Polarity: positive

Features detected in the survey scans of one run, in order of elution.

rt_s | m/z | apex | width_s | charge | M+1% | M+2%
4 | 216.086 | 3.3e3 | 16 | - | - | -
5 | 236.999 | 4.5e3 | 2 | - | - | -
5 | 218.977 | 4.1e3 | 4 | - | - | -
6 | 274.965 | 3.7e3 | 3 | - | - | -
7 | 146.976 | 3.9e3 | 14 | - | - | -
8 | 220.026 | 6.8e3 | 3 | - | - | -
8 | 236.999 | 5.0e3 | 4 | - | - | -
8 | 317.055 | 3.0e3 | 4 | - | - | -
10 | 274.968 | 3.7e3 | 3 | - | - | -
10 | 257.975 | 7.3e3 | 2 | 1 | 24 | -
10 | 301.074 | 4.0e3 | 6 | - | - | -
10 | 145.003 | 3.8e3 | 3 | - | - | -
11 | 220.169 | 5.2e3 | 3 | - | - | -
11 | 255.013 | 3.8e3 | 2 | - | - | -
12 | 126.989 | 4.6e3 | 8 | - | - | -
12 | 220.023 | 6.8e3 | 9 | - | - | -
12 | 339.071 | 3.1e3 | 13 | - | - | -
13 | 307.908 | 3.8e3 | 7 | - | - | -
13 | 129.978 | 4.1e3 | 4 | - | - | -
13 | 255.010 | 3.8e3 | 3 | - | - | -
14 | 279.096 | 9.0e3 | 2 | - | - | -
15 | 165.045 | 7.3e3 | 8 | 2 | 26 | -
15 | 261.898 | 3.2e3 | 8 | - | - | -
16 | 231.907 | 6.2e3 | 3 | - | - | -
16 | 162.009 | 4.5e3 | 3 | - | - | -
16 | 295.120 | 2.0e4 | 2 | 1 | 12 | 64
16 | 272.936 | 5.8e3 | 9 | - | - | -
16 | 322.141 | 3.9e3 | 3 | - | - | -
16 | 293.120 | 8.1e3 | 3 | - | - | -
16 | 279.092 | 7.4e3 | 2 | - | - | -
16 | 325.917 | 3.0e3 | 6 | - | - | -
17 | 185.023 | 5.8e3 | 3 | - | - | -
18 | 305.149 | 1.5e4 | 2 | - | - | -
18 | 274.968 | 7.7e3 | 3 | - | - | -
18 | 230.889 | 4.1e3 | 5 | - | - | -
18 | 208.085 | 3.0e3 | 2 | - | - | -
18 | 187.057 | 2.1e4 | 2 | 1 | 17 | 15
18 | 259.143 | 1.0e4 | 1 | - | - | -
18 | 303.110 | 7.7e3 | 1 | - | - | -
18 | 168.025 | 5.4e3 | 2 | - | - | -
18 | 341.099 | 5.4e3 | 3 | - | - | -
18 | 199.615 | 4.6e3 | 2 | - | - | -
18 | 186.036 | 4.2e3 | 2 | - | - | -
18 | 271.916 | 4.0e3 | 8 | - | - | -
18 | 149.951 | 3.1e3 | 2 | - | - | -
18 | 243.999 | 2.2e4 | 1 | - | - | -
18 | 151.034 | 2.1e4 | 2 | 1 | 19 | 14
18 | 82.012 | 2.1e4 | 2 | - | - | -
18 | 255.942 | 1.7e4 | 2 | - | - | -
18 | 169.045 | 1.5e4 | 1 | - | - | -
18 | 301.037 | 1.4e4 | 1 | - | - | -
18 | 146.029 | 1.2e4 | 2 | - | - | -
18 | 245.234 | 1.1e4 | 2 | - | - | -
18 | 262.007 | 8.0e3 | 1 | - | - | -
18 | 232.927 | 7.2e3 | 6 | - | - | -
18 | 323.093 | 6.6e3 | 2 | 1 | 31 | -
18 | 168.565 | 6.6e3 | 2 | - | - | -
18 | 256.954 | 5.5e3 | 2 | - | - | -
18 | 341.103 | 5.1e3 | 2 | - | - | -
18 | 159.560 | 4.8e3 | 2 | - | - | -
18 | 126.101 | 3.8e3 | 2 | - | - | -
18 | 200.939 | 3.8e3 | 1 | - | - | -
18 | 83.014 | 3.1e3 | 2 | - | - | -
18 | 282.064 | 3.1e3 | 2 | - | - | -
19 | 216.950 | 9.7e3 | 2 | - | - | -
19 | 73.530 | 4.6e3 | 2 | - | - | -
19 | 109.074 | 3.5e3 | 2 | - | - | -
19 | 299.042 | 1.4e4 | 1 | - | - | -
19 | 325.164 | 6.2e3 | 1 | - | - | -
19 | 185.115 | 4.9e3 | 2 | - | - | -
19 | 262.140 | 4.2e3 | 3 | - | - | -
19 | 169.093 | 2.3e4 | 1 | - | - | -
19 | 373.047 | 1.6e4 | 2 | - | - | -
19 | 424.898 | 1.6e4 | 1 | - | - | -
19 | 540.976 | 1.5e4 | 1 | - | - | -
19 | 420.973 | 1.2e4 | 1 | - | - | -
19 | 472.985 | 8.4e3 | 1 | - | - | -
19 | 356.908 | 6.1e3 | 2 | - | - | -
20 | 320.872 | 2.2e4 | 2 | - | - | -
20 | 614.983 | 1.7e4 | 1 | - | - | -
20 | 440.874 | 1.5e4 | 2 | - | - | -
20 | 630.959 | 1.4e4 | 1 | - | - | -
20 | 411.019 | 1.1e4 | 2 | - | - | -
20 | 178.058 | 1.0e4 | 3 | - | - | -
20 | 599.009 | 9.1e3 | 1 | - | - | -
20 | 456.847 | 8.8e3 | 2 | - | - | -
20 | 508.861 | 8.3e3 | 2 | - | - | -
20 | 189.160 | 8.2e3 | 1 | - | - | -
20 | 576.850 | 7.5e3 | 1 | - | - | -
20 | 644.839 | 7.3e3 | 1 | - | - | -
20 | 336.846 | 7.0e3 | 1 | - | - | -
20 | 459.104 | 7.0e3 | 1 | - | - | -
20 | 492.887 | 6.7e3 | 1 | - | - | -
20 | 524.838 | 6.6e3 | 2 | - | - | -
20 | 628.864 | 5.3e3 | 1 | - | - | -
20 | 548.992 | 4.6e3 | 1 | - | - | -
20 | 494.815 | 2.1e4 | 1 | - | - | -
20 | 231.988 | 1.9e4 | 2 | - | - | -
20 | 870.796 | 1.8e4 | 1 | - | - | -
20 | 498.906 | 1.7e4 | 1 | - | - | -
20 | 786.835 | 1.7e4 | 1 | - | - | -
20 | 578.942 | 1.6e4 | 1 | - | - | -
20 | 566.895 | 1.5e4 | 1 | - | - | -
20 | 351.992 | 1.3e4 | 1 | - | - | -
20 | 355.060 | 1.2e4 | 1 | - | - | -
20 | 124.922 | 1.2e4 | 1 | - | - | -
20 | 938.785 | 1.1e4 | 1 | - | - | -
20 | 634.885 | 1.0e4 | 1 | - | - | -
20 | 575.000 | 1.0e4 | 2 | - | - | -
20 | 698.945 | 9.9e3 | 1 | - | - | -
20 | 90.975 | 9.6e3 | 2 | - | - | -
20 | 702.872 | 8.8e3 | 1 | - | - | -
20 | 766.931 | 8.0e3 | 1 | - | - | -
20 | 555.957 | 7.9e3 | 1 | - | - | -
20 | 532.855 | 7.5e3 | 2 | - | - | -
20 | 361.002 | 7.5e3 | 3 | - | - | -
20 | 646.930 | 6.8e3 | 1 | - | - | -
20 | 426.991 | 6.7e3 | 1 | - | - | -
20 | 291.014 | 6.4e3 | 1 | - | - | -
20 | 336.019 | 6.3e3 | 2 | - | - | -
20 | 188.176 | 6.0e3 | 3 | - | - | -
20 | 380.903 | 5.5e3 | 1 | - | - | -
20 | 564.968 | 5.5e3 | 1 | - | - | -
20 | 471.135 | 4.6e3 | 2 | - | - | -
20 | 782.905 | 4.4e3 | 2 | - | - | -
20 | 539.981 | 4.0e3 | 1 | - | - | -
20 | 294.940 | 3.9e3 | 1 | - | - | -
20 | 580.940 | 3.1e3 | 1 | - | - | -
20 | 387.009 | 1.9e4 | 1 | - | - | -
21 | 213.074 | 1.5e4 | 2 | - | - | -
21 | 197.101 | 1.5e4 | 2 | - | - | -
21 | 150.012 | 1.4e4 | 1 | - | - | -
21 | 239.921 | 1.2e4 | 1 | - | - | -
21 | 179.089 | 1.0e4 | 2 | - | - | -
21 | 120.001 | 8.0e3 | 1 | - | - | -
21 | 222.028 | 1.9e4 | 2 | - | - | -
21 | 296.067 | 1.9e4 | 1 | - | - | -
21 | 180.903 | 1.1e4 | 2 | - | - | -
21 | 164.929 | 1.0e4 | 2 | - | - | -
21 | 177.023 | 1.0e4 | 1 | - | - | -
21 | 280.095 | 9.0e3 | 2 | - | - | -
21 | 180.002 | 8.4e3 | 1 | - | - | -
21 | 297.969 | 3.2e3 | 1 | - | - | -
21 | 189.135 | 1.9e4 | 1 | - | - | -
21 | 185.959 | 1.7e4 | 2 | - | - | -
21 | 169.058 | 1.0e4 | 1 | - | - | -
21 | 157.108 | 7.4e3 | 2 | - | - | -
21 | 376.978 | 6.6e3 | 2 | 1 | 20 | -
21 | 155.042 | 5.6e3 | 1 | - | - | -
21 | 333.969 | 4.4e3 | 2 | - | - | -
21 | 333.180 | 3.2e3 | 2 | - | - | -
21 | 290.145 | 3.2e3 | 2 | - | - | -
21 | 496.935 | 3.1e3 | 1 | - | - | -
22 | 305.001 | 2.0e4 | 2 | - | - | -
22 | 291.131 | 1.9e4 | 1 | - | - | -
22 | 320.977 | 1.5e4 | 2 | - | - | -
22 | 192.024 | 1.5e4 | 2 | - | - | -
22 | 298.994 | 1.5e4 | 2 | - | - | -
22 | 430.020 | 1.1e4 | 1 | - | - | -
22 | 452.001 | 1.0e4 | 1 | - | - | -
22 | 467.976 | 8.1e3 | 2 | - | - | -
22 | 207.998 | 5.3e3 | 2 | - | - | -
22 | 436.946 | 5.2e3 | 1 | - | - | -
22 | 151.045 | 4.7e3 | 2 | - | - | -
22 | 468.922 | 4.2e3 | 2 | - | - | -
22 | 440.940 | 3.7e3 | 2 | - | - | -
22 | 424.962 | 3.4e3 | 2 | - | - | -
22 | 409.904 | 3.2e3 | 1 | - | - | -
22 | 349.939 | 3.1e3 | 2 | - | - | -
22 | 84.042 | 2.2e4 | 1 | - | - | -
22 | 159.076 | 2.0e4 | 1 | - | - | -
22 | 126.021 | 1.7e4 | 2 | - | - | -
22 | 102.054 | 1.1e4 | 1 | - | - | -
22 | 235.021 | 8.4e3 | 2 | - | - | -
22 | 324.048 | 6.6e3 | 2 | - | - | -
22 | 313.036 | 5.4e3 | 2 | - | - | -
22 | 489.119 | 5.2e3 | 2 | - | - | -
22 | 512.109 | 4.4e3 | 2 | - | - | -
22 | 511.102 | 4.3e3 | 2 | - | - | -
22 | 304.162 | 3.7e3 | 4 | - | - | -
22 | 257.003 | 9.1e3 | 2 | - | - | -
22 | 485.067 | 4.7e3 | 2 | - | - | -
22 | 97.027 | 4.1e3 | 2 | - | - | -
22 | 276.157 | 3.4e3 | 3 | - | - | -
22 | 114.065 | 1.4e4 | 2 | - | - | -
22 | 320.231 | 1.3e4 | 1 | - | - | -
22 | 357.252 | 6.7e3 | 3 | 1 | 23 | -
22 | 594.231 | 3.4e3 | 2 | - | - | -
23 | 332.097 | 1.9e4 | 2 | - | - | -
23 | 527.399 | 1.8e4 | 1 | - | - | -
23 | 647.125 | 1.1e4 | 2 | 1 | 19 | -
23 | 171.149 | 1.0e4 | 2 | - | - | -
23 | 158.128 | 9.8e3 | 1 | - | - | -
23 | 136.047 | 8.3e3 | 2 | - | - | -
23 | 641.107 | 8.2e3 | 2 | 1 | 20 | -
23 | 663.097 | 6.9e3 | 2 | - | - | -
23 | 138.054 | 6.8e3 | 2 | - | - | -
23 | 203.409 | 6.5e3 | 1 | - | - | -
23 | 585.125 | 5.2e3 | 1 | 1 | 19 | -
23 | 292.103 | 4.9e3 | 2 | - | - | -
23 | 601.099 | 4.4e3 | 2 | - | - | -
23 | 154.058 | 4.1e3 | 1 | - | - | -
23 | 620.246 | 4.0e3 | 1 | - | - | -
23 | 227.223 | 3.2e3 | 1 | - | - | -
23 | 244.078 | 1.2e4 | 2 | - | - | -
23 | 317.194 | 1.1e4 | 2 | - | - | -
23 | 369.252 | 1.0e4 | 1 | - | - | -
23 | 274.093 | 9.9e3 | 2 | - | - | -
23 | 264.118 | 8.7e3 | 2 | - | - | -
23 | 348.072 | 6.4e3 | 3 | - | - | -
23 | 809.177 | 6.0e3 | 2 | - | - | -
23 | 825.155 | 4.1e3 | 2 | - | - | -
23 | 70.064 | 4.1e3 | 2 | - | - | -
23 | 579.104 | 3.7e3 | 2 | - | - | -
23 | 173.041 | 3.4e3 | 2 | - | - | -
23 | 415.054 | 3.4e3 | 3 | - | - | -
23 | 428.178 | 3.1e3 | 2 | - | - | -
23 | 228.978 | 2.9e3 | 3 | - | - | -
23 | 851.274 | 1.6e4 | 2 | 1 | 33 | 12
23 | 144.101 | 1.0e4 | 2 | - | - | -
23 | 102.090 | 9.0e3 | 1 | - | - | -
23 | 272.068 | 8.7e3 | 3 | 2 | 21 | -
23 | 450.161 | 7.5e3 | 2 | - | - | -
23 | 803.159 | 5.4e3 | 2 | 1 | 29 | -
23 | 589.134 | 3.4e3 | 1 | - | - | -
23 | 741.160 | 3.4e3 | 2 | - | - | -
23 | 370.060 | 3.2e3 | 3 | - | - | -
24 | 228.081 | 1.8e4 | 1 | - | - | -
24 | 327.068 | 1.6e4 | 2 | 1 | 12 | -
24 | 112.049 | 1.4e4 | 2 | - | - | -
24 | 194.047 | 1.2e4 | 2 | - | - | -
24 | 230.097 | 1.1e4 | 2 | - | - | -
24 | 346.044 | 1.0e4 | 1 | - | - | -
24 | 176.124 | 9.4e3 | 3 | - | - | -
24 | 139.086 | 9.4e3 | 2 | - | - | -
24 | 428.289 | 8.7e3 | 1 | 1 | 24 | -
24 | 125.070 | 8.5e3 | 2 | - | - | -
24 | 571.189 | 8.5e3 | 2 | 1 | 23 | -
24 | 363.190 | 7.2e3 | 1 | - | - | -
24 | 361.184 | 7.2e3 | 2 | - | - | -
24 | 216.032 | 6.5e3 | 2 | - | - | -
24 | 439.143 | 6.1e3 | 2 | - | - | -
24 | 371.058 | 4.8e3 | 2 | - | - | -
24 | 461.278 | 4.3e3 | 2 | - | - | -
24 | 293.065 | 4.1e3 | 2 | - | - | -
24 | 596.176 | 4.0e3 | 3 | 2 | 58 | -
24 | 362.015 | 4.0e3 | 2 | - | - | -
24 | 431.047 | 3.9e3 | 2 | - | - | -
24 | 314.086 | 3.5e3 | 2 | - | - | -
24 | 192.159 | 1.8e4 | 2 | - | - | -
24 | 353.095 | 1.1e4 | 7 | 2 | 32 | -
24 | 172.132 | 7.4e3 | 2 | - | - | -
24 | 515.152 | 5.3e3 | 2 | 2 | 42 | -
24 | 677.208 | 3.2e3 | 2 | - | - | -
24 | 204.380 | 1.4e4 | 1 | - | - | -
24 | 145.048 | 1.2e4 | 2 | - | - | -
24 | 405.211 | 5.2e3 | 3 | - | - | -
24 | 173.092 | 3.3e3 | 2 | - | - | -
24 | 207.986 | 3.0e3 | 9 | - | - | -
25 | 161.979 | 5.2e3 | 8 | - | - | -
25 | 124.086 | 3.2e3 | 5 | - | - | -
25 | 204.996 | 6.3e3 | 8 | - | - | -
26 | 265.023 | 1.2e4 | 7 | - | - | -
26 | 316.994 | 4.4e3 | 9 | - | - | -
26 | 131.929 | 3.8e3 | 10 | - | - | -
26 | 270.952 | 3.6e3 | 3 | - | - | -
26 | 236.070 | 2.1e4 | 2 | - | - | -
26 | 136.930 | 1.6e4 | 9 | - | - | -
26 | 218.151 | 7.7e3 | 13 | 1 | 15 | -
26 | 193.930 | 4.3e3 | 11 | - | - | -
26 | 130.525 | 4.0e3 | 8 | - | - | -
27 | 185.114 | 4.2e3 | 7 | - | - | -
27 | 147.112 | 4.0e3 | 7 | - | - | -
27 | 287.242 | 4.4e3 | 4 | - | - | -
27 | 195.968 | 1.2e4 | 9 | - | - | -
28 | 218.983 | 8.8e3 | 4 | - | - | -
28 | 129.138 | 3.2e3 | 9 | - | - | -
28 | 431.045 | 3.1e3 | 5 | - | - | -
28 | 172.974 | 5.9e3 | 5 | - | - | -
28 | 232.013 | 4.4e3 | 2 | - | - | -
29 | 218.980 | 8.8e3 | 4 | - | - | -
29 | 165.048 | 3.3e3 | 6 | - | - | -
29 | 112.005 | 3.9e3 | 7 | - | - | -
29 | 277.089 | 4.2e3 | 4 | - | - | -
29 | 139.531 | 3.1e3 | 8 | - | - | -
30 | 167.012 | 5.1e3 | 7 | - | - | -
30 | 123.039 | 4.9e3 | 6 | - | - | -
30 | 140.067 | 3.4e3 | 2 | - | - | -
30 | 111.008 | 3.3e3 | 7 | - | - | -
30 | 247.044 | 3.3e3 | 3 | - | - | -
30 | 142.974 | 7.0e3 | 4 | - | - | -
30 | 156.040 | 6.6e3 | 4 | - | - | -
30 | 255.945 | 3.9e3 | 3 | - | - | -
30 | 151.035 | 3.5e3 | 7 | - | - | -
31 | 128.949 | 1.3e4 | 8 | - | - | -
31 | 160.985 | 4.4e3 | 4 | - | - | -
31 | 192.032 | 3.6e3 | 2 | - | - | -
31 | 77.038 | 1.7e4 | 2 | - | - | -
31 | 131.086 | 1.5e4 | 1 | - | - | -
31 | 273.956 | 1.4e4 | 1 | - | - | -
31 | 88.021 | 1.3e4 | 1 | - | - | -
31 | 280.093 | 5.6e3 | 1 | - | - | -
31 | 132.902 | 3.0e3 | 6 | - | - | -
32 | 160.132 | 7.5e3 | 2 | - | - | -
32 | 125.069 | 5.8e3 | 3 | - | - | -
32 | 159.968 | 5.7e3 | 5 | - | - | -
32 | 202.038 | 1.3e4 | 2 | - | - | -
32 | 434.117 | 7.7e3 | 2 | 2 | 38 | -
32 | 527.159 | 6.3e3 | 4 | - | - | -
32 | 571.184 | 5.2e3 | 2 | - | - | -
33 | 327.065 | 2.2e4 | 2 | - | - | -
33 | 196.986 | 1.8e4 | 2 | - | - | -
33 | 368.991 | 1.1e4 | 2 | - | - | -
33 | 439.141 | 1.1e4 | 2 | - | - | -
33 | 282.047 | 1.0e4 | 1 | - | - | -
33 | 228.081 | 1.0e4 | 2 | - | - | -
33 | 186.111 | 9.8e3 | 1 | - | - | -
33 | 210.018 | 7.1e3 | 2 | - | - | -
33 | 361.183 | 6.5e3 | 2 | - | - | -
33 | 189.123 | 5.2e3 | 1 | - | - | -
33 | 150.980 | 4.8e3 | 1 | - | - | -
33 | 181.008 | 3.6e3 | 2 | - | - | -
33 | 851.256 | 3.4e3 | 2 | - | - | -
33 | 431.040 | 3.1e3 | 2 | - | - | -
33 | 112.050 | 2.2e4 | 2 | - | - | -
33 | 324.059 | 8.7e3 | 2 | - | - | -
33 | 346.039 | 5.3e3 | 2 | - | - | -
33 | 349.109 | 4.5e3 | 3 | - | - | -
33 | 507.156 | 3.6e3 | 1 | 2 | 53 | -
33 | 161.010 | 3.5e3 | 2 | - | - | -
33 | 96.007 | 3.4e3 | 1 | - | - | -
33 | 596.171 | 1.3e4 | 2 | 2 | 45 | -
33 | 192.159 | 1.2e4 | 2 | - | - | -
33 | 353.012 | 6.1e3 | 2 | - | - | -
33 | 185.028 | 4.8e3 | 2 | - | - | -
33 | 191.022 | 2.9e3 | 2 | - | - | -
34 | 309.049 | 2.3e4 | 2 | 1 | 9 | -
34 | 136.024 | 2.1e4 | 3 | - | - | -
34 | 203.044 | 2.1e4 | 3 | - | - | -
34 | 119.017 | 1.9e4 | 2 | - | - | -
34 | 173.011 | 1.1e4 | 2 | - | - | -
34 | 297.015 | 9.9e3 | 2 | - | - | -
34 | 154.034 | 7.9e3 | 3 | - | - | -
34 | 155.029 | 7.6e3 | 1 | - | - | -
34 | 252.988 | 6.8e3 | 2 | - | - | -
34 | 316.986 | 6.7e3 | 3 | - | - | -
34 | 459.010 | 5.5e3 | 3 | - | - | -
34 | 146.995 | 5.2e3 | 3 | - | - | -
34 | 315.022 | 5.1e3 | 2 | - | - | -
34 | 249.046 | 4.9e3 | 5 | - | - | -
34 | 267.979 | 4.7e3 | 2 | - | - | -
34 | 180.542 | 4.6e3 | 3 | - | - | -
34 | 293.071 | 4.6e3 | 2 | - | - | -
34 | 211.037 | 4.6e3 | 2 | - | - | -
34 | 94.515 | 3.1e3 | 3 | - | - | -
34 | 85.510 | 2.9e3 | 3 | - | - | -
34 | 248.062 | 9.4e3 | 2 | - | - | -
34 | 244.968 | 4.7e3 | 3 | - | - | -
34 | 172.043 | 4.4e3 | 2 | - | - | -
34 | 374.203 | 3.4e3 | 3 | - | - | -
34 | 354.937 | 3.4e3 | 3 | - | - | -
34 | 424.994 | 3.4e3 | 2 | - | - | -
34 | 145.048 | 9.5e3 | 2 | - | - | -
34 | 393.002 | 8.2e3 | 3 | - | - | -
34 | 206.031 | 6.0e3 | 3 | - | - | -
34 | 204.380 | 6.0e3 | 1 | - | - | -
34 | 191.980 | 5.7e3 | 3 | - | - | -
34 | 377.023 | 5.6e3 | 3 | - | - | -
34 | 174.002 | 5.4e3 | 3 | - | - | -
34 | 167.510 | 5.2e3 | 3 | - | - | -
34 | 144.101 | 3.2e3 | 2 | - | - | -
34 | 158.504 | 6.8e3 | 4 | - | - | -
34 | 183.006 | 5.7e3 | 3 | - | - | -
34 | 148.042 | 4.4e3 | 2 | - | - | -
34 | 320.977 | 4.1e3 | 3 | - | - | -
35 | 302.969 | 1.1e4 | 4 | 1 | 10 | -
35 | 300.021 | 5.1e3 | 1 | - | - | -
35 | 337.053 | 4.5e3 | 2 | - | - | -
35 | 96.044 | 4.4e3 | 2 | - | - | -
35 | 87.025 | 4.1e3 | 3 | - | - | -
35 | 362.008 | 3.9e3 | 4 | - | - | -
35 | 324.043 | 1.5e4 | 2 | 1 | 16 | 8
35 | 313.055 | 4.2e3 | 2 | - | - | -
35 | 439.007 | 3.9e3 | 3 | - | - | -
35 | 283.034 | 3.4e3 | 3 | - | - | -
36 | 313.050 | 4.4e3 | 4 | - | - | -
36 | 237.986 | 1.9e4 | 3 | - | - | -
36 | 272.967 | 1.5e4 | 2 | - | - | -
36 | 311.030 | 1.3e4 | 2 | 1 | 16 | -
36 | 206.020 | 5.2e3 | 2 | - | - | -
36 | 288.028 | 4.7e3 | 2 | - | - | -
36 | 401.066 | 3.9e3 | 2 | - | - | -
36 | 177.024 | 2.9e3 | 6 | - | - | -
36 | 357.036 | 2.0e4 | 2 | 1 | 22 | -
36 | 205.020 | 1.9e4 | 3 | - | - | -
36 | 247.141 | 1.8e4 | 3 | - | - | -
36 | 374.025 | 1.6e4 | 2 | - | - | -
36 | 295.064 | 1.3e4 | 3 | - | - | -
36 | 117.518 | 9.2e3 | 3 | - | - | -
36 | 156.019 | 8.8e3 | 2 | 2 | 13 | -
